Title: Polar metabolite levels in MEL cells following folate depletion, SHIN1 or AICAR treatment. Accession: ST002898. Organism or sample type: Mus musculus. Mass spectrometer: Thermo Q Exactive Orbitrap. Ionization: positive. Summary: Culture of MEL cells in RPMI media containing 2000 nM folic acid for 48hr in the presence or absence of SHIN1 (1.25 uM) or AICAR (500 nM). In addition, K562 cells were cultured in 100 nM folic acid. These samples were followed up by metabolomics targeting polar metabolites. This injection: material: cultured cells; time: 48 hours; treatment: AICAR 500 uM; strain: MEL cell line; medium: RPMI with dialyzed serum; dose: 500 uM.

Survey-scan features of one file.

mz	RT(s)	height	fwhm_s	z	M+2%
524.821	1085	1.4e6	11	1	12
130.958	1085	1.3e6	7	-	-
608.803	1085	1.1e6	13	-	-
586.822	1085	1.0e6	13	-	-
630.785	1085	1.0e6	13	-	-
546.804	1085	1.0e6	13	-	-
564.839	1085	1.0e6	13	-	-
670.804	1085	9.9e5	14	-	-
608.777	1085	9.4e5	14	-	-
648.821	1085	9.0e5	14	-	-
732.804	1085	7.2e5	11	-	-
436.841	1085	7.0e5	11	-	-
358.853	1085	6.5e5	13	-	-
374.867	1085	5.9e5	11	-	-
838.767	1085	5.0e5	11	-	-
754.785	1085	4.9e5	11	-	-
736.750	1085	4.5e5	16	-	-
798.749	1085	3.7e5	14	-	-
776.768	1085	3.5e5	13	-	-
922.752	1085	2.9e5	10	-	-
432.851	1085	2.9e5	11	-	-
758.730	1085	2.8e5	11	-	-
569.816	1085	2.4e5	7	-	-
312.892	1086	1.8e6	14	-	-
396.874	1086	1.2e6	13	1	-
692.785	1086	8.2e5	13	-	-
652.767	1086	6.9e5	16	-	-
144.921	1086	3.5e5	9	-	-
816.786	1086	3.4e5	16	-	-
626.839	1086	2.8e5	13	-	-
814.724	1086	2.6e5	9	-	-
710.821	1086	2.4e5	16	-	-
542.858	1087	1.2e6	13	1	10
224.913	1088	1.9e6	14	-	-
268.902	1088	1.5e6	15	-	-
584.759	1088	1.0e6	10	-	-
330.877	1088	8.9e5	13	-	-
144.921	1088	4.9e5	9	-	-
646.759	1088	4.8e5	10	-	-
624.750	1088	4.4e5	9	-	-
